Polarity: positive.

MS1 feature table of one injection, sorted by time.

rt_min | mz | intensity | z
4.31 | 593.154 | 2.6e1 | -
4.32 | 114.969 | 1.5e1 | -
4.33 | 679.349 | 1.1e1 | -
4.35 | 482.233 | 1.6e1 | -
4.36 | 787.231 | 1.4e1 | -
4.37 | 186.958 | 4.3e1 | -
4.39 | 395.095 | 5.0e1 | -
4.39 | 811.119 | 5.0e1 | -
4.39 | 773.185 | 3.7e1 | -
4.39 | 337.050 | 2.1e1 | -
4.39 | 115.968 | 1.4e1 | -
4.40 | 755.172 | 2.4e1 | -
4.40 | 169.979 | 1.5e1 | -
4.40 | 182.985 | 1.1e1 | -
4.41 | 771.225 | 2.2e1 | -
4.41 | 626.461 | 4.8e1 | -
4.41 | 525.292 | 2.1e1 | -
4.42 | 789.461 | 4.2e1 | -
4.42 | 1412.380 | 3.6e1 | -
4.42 | 664.088 | 3.5e1 | -
4.42 | 649.151 | 2.6e1 | -
4.42 | 844.147 | 1.6e1 | 1
4.43 | 1302.267 | 4.8e1 | -
4.43 | 785.190 | 3.2e1 | -
4.43 | 1433.365 | 2.6e1 | -
4.43 | 177.058 | 2.1e1 | -
4.43 | 803.202 | 1.8e1 | -
4.43 | 835.198 | 1.3e1 | -
4.46 | 111.990 | 1.2e1 | -
4.47 | 579.174 | 3.7e1 | -
4.47 | 804.439 | 1.2e1 | -
4.48 | 209.080 | 1.1e1 | -
4.49 | 111.020 | 4.4e1 | -
4.49 | 186.962 | 4.4e1 | -
4.49 | 737.415 | 1.9e1 | -
4.49 | 612.183 | 1.6e1 | -
4.50 | 159.971 | 1.5e1 | -
4.51 | 737.095 | 2.5e1 | -
4.51 | 111.984 | 2.0e1 | -
4.51 | 578.159 | 9.1e0 | -
4.52 | 145.931 | 1.1e1 | -
4.52 | 801.223 | 4.3e1 | -
4.52 | 100.507 | 1.0e1 | -
4.53 | 682.154 | 2.5e1 | -
4.53 | 143.962 | 1.0e1 | -
4.54 | 186.957 | 3.8e1 | -
4.54 | 715.154 | 3.7e1 | -
4.55 | 111.519 | 1.0e1 | -
4.56 | 279.175 | 4.9e1 | -
4.56 | 117.938 | 1.2e1 | -
4.56 | 147.055 | 9.1e0 | -
4.57 | 626.181 | 2.5e1 | -
4.57 | 611.163 | 3.1e1 | -
4.58 | 141.961 | 4.3e1 | -
4.58 | 756.203 | 4.1e1 | -
4.58 | 405.559 | 2.4e1 | -
4.58 | 780.175 | 2.2e1 | -
4.58 | 100.511 | 1.0e1 | -
4.59 | 579.179 | 2.3e1 | -
4.59 | 406.054 | 2.1e1 | -
4.60 | 841.137 | 4.4e1 | -
4.60 | 316.223 | 2.1e1 | -
4.61 | 420.562 | 1.7e1 | -
4.62 | 171.998 | 1.4e1 | -
4.62 | 156.965 | 1.2e1 | -
4.63 | 114.967 | 1.4e1 | -
4.64 | 577.162 | 3.4e1 | -
4.64 | 639.161 | 2.1e1 | -
4.64 | 369.124 | 2.1e1 | -
4.64 | 112.016 | 2.0e1 | -
4.64 | 112.962 | 9.1e0 | -
4.64 | 139.023 | 8.1e0 | -
4.65 | 111.019 | 4.4e1 | -
4.65 | 611.168 | 3.8e1 | -
4.65 | 543.191 | 2.8e1 | -
4.65 | 565.163 | 1.4e1 | -
4.66 | 358.143 | 2.9e1 | -
4.66 | 625.169 | 2.6e1 | -
4.66 | 169.976 | 1.5e1 | -
4.66 | 137.062 | 1.0e1 | -
4.67 | 594.165 | 4.9e1 | -
4.67 | 520.189 | 2.2e1 | -
4.68 | 609.185 | 2.3e1 | -
4.68 | 423.128 | 1.0e1 | -
4.68 | 303.056 | 2.7e1 | -
4.68 | 289.992 | 2.2e1 | -
4.69 | 165.056 | 3.6e1 | -
4.71 | 625.183 | 2.5e1 | -
4.73 | 544.055 | 3.4e1 | -
4.73 | 596.179 | 2.0e1 | -
4.74 | 287.059 | 3.9e1 | -
4.74 | 897.203 | 1.4e1 | -
4.74 | 159.962 | 1.0e1 | -
4.74 | 141.963 | 4.1e1 | -
4.74 | 448.096 | 4.1e1 | -
4.75 | 655.195 | 3.7e1 | -
4.75 | 831.247 | 2.1e1 | -
4.75 | 735.900 | 1.5e1 | -
4.75 | 114.974 | 1.1e1 | -
4.76 | 169.980 | 1.6e1 | -
4.76 | 478.112 | 1.6e1 | -
4.76 | 736.413 | 9.1e0 | -
4.77 | 801.244 | 3.0e1 | -
4.78 | 139.992 | 9.7e0 | -
4.79 | 626.285 | 1.5e1 | -
4.82 | 112.963 | 1.9e1 | -
4.82 | 110.019 | 1.7e1 | -
4.82 | 115.971 | 1.5e1 | -
4.83 | 448.107 | 9.1e0 | -
4.84 | 577.157 | 4.7e1 | -
4.85 | 111.986 | 1.7e1 | -
4.85 | 678.086 | 4.2e1 | -
4.85 | 1654.362 | 4.1e1 | -
4.85 | 800.200 | 3.4e1 | -
4.85 | 1655.389 | 3.3e1 | -
4.85 | 815.199 | 2.6e1 | -
4.85 | 839.648 | 1.3e1 | -
4.85 | 851.273 | 9.2e0 | -
4.86 | 428.066 | 3.1e1 | -
4.86 | 813.171 | 3.0e1 | -
4.86 | 624.278 | 2.8e1 | -
4.87 | 826.150 | 3.6e1 | -
4.87 | 1625.358 | 3.1e1 | -
4.87 | 565.164 | 2.1e1 | -
4.87 | 171.997 | 1.4e1 | -
4.88 | 1595.359 | 4.6e1 | -
4.88 | 648.086 | 3.5e1 | -
4.88 | 827.145 | 3.4e1 | -
4.88 | 797.668 | 3.1e1 | 2
4.88 | 649.087 | 2.4e1 | -
4.88 | 1596.328 | 1.5e1 | -
4.89 | 770.206 | 4.1e1 | -
4.89 | 413.067 | 3.4e1 | 2
4.89 | 824.637 | 1.6e1 | -
4.90 | 154.992 | 1.7e1 | -
4.90 | 169.986 | 1.5e1 | -
4.91 | 385.132 | 3.7e1 | -
4.91 | 657.194 | 2.2e1 | -
4.91 | 510.135 | 1.4e1 | -
4.92 | 301.071 | 2.4e1 | -
4.93 | 115.966 | 2.2e1 | -
4.96 | 433.076 | 3.4e1 | -
4.96 | 567.175 | 4.7e1 | -
4.97 | 141.961 | 4.6e1 | -
4.97 | 112.956 | 1.3e1 | -
4.97 | 145.928 | 1.2e1 | -
4.98 | 112.016 | 2.1e1 | -
5.00 | 700.192 | 4.9e1 | -
5.01 | 159.970 | 1.1e1 | -
5.02 | 671.193 | 3.6e1 | -
5.02 | 145.938 | 1.5e1 | -
5.03 | 493.143 | 2.4e1 | -
5.03 | 189.094 | 1.4e1 | -
5.03 | 100.509 | 1.4e1 | -
5.03 | 171.992 | 1.3e1 | -
5.04 | 569.319 | 4.1e1 | -
5.04 | 638.189 | 3.8e1 | -
5.04 | 701.164 | 2.9e1 | -
5.04 | 569.828 | 2.7e1 | -
5.04 | 734.140 | 2.1e1 | -
5.05 | 331.086 | 2.7e1 | -
5.07 | 111.983 | 2.3e1 | -
5.10 | 141.962 | 4.1e1 | -
5.10 | 599.135 | 2.0e1 | -
5.10 | 594.272 | 2.0e1 | -
5.11 | 111.020 | 4.8e1 | -
5.12 | 163.064 | 1.7e1 | -
5.12 | 318.038 | 1.3e1 | -
5.12 | 447.194 | 4.4e1 | -
5.12 | 115.965 | 2.0e1 | -
5.13 | 186.959 | 4.1e1 | -
5.14 | 112.962 | 1.3e1 | -
5.16 | 169.980 | 1.8e1 | -
5.17 | 639.187 | 3.1e1 | -
5.18 | 773.234 | 2.7e1 | -
5.18 | 117.934 | 9.5e0 | -
5.18 | 656.192 | 9.1e0 | -
5.19 | 655.207 | 1.5e1 | -
5.20 | 607.198 | 1.5e1 | -
5.22 | 114.974 | 1.4e1 | -
5.22 | 159.961 | 1.2e1 | -
5.23 | 354.096 | 3.7e1 | -
5.23 | 112.017 | 2.3e1 | -
5.23 | 772.224 | 1.4e1 | -
5.24 | 186.956 | 3.9e1 | -
5.24 | 550.246 | 3.4e1 | -
5.25 | 105.035 | 1.8e1 | -
5.26 | 100.507 | 1.2e1 | -
5.26 | 117.960 | 9.1e0 | -
5.26 | 111.518 | 8.1e0 | -
5.27 | 141.958 | 3.6e1 | -
5.28 | 112.963 | 1.2e1 | -
5.29 | 829.189 | 4.6e1 | -
5.29 | 546.046 | 2.7e1 | -
5.29 | 525.122 | 4.7e1 | -
5.29 | 515.123 | 2.4e1 | -
5.29 | 509.138 | 1.5e1 | -
5.29 | 759.190 | 9.1e0 | -
5.29 | 747.261 | 9.1e0 | -
5.30 | 522.253 | 4.3e1 | -
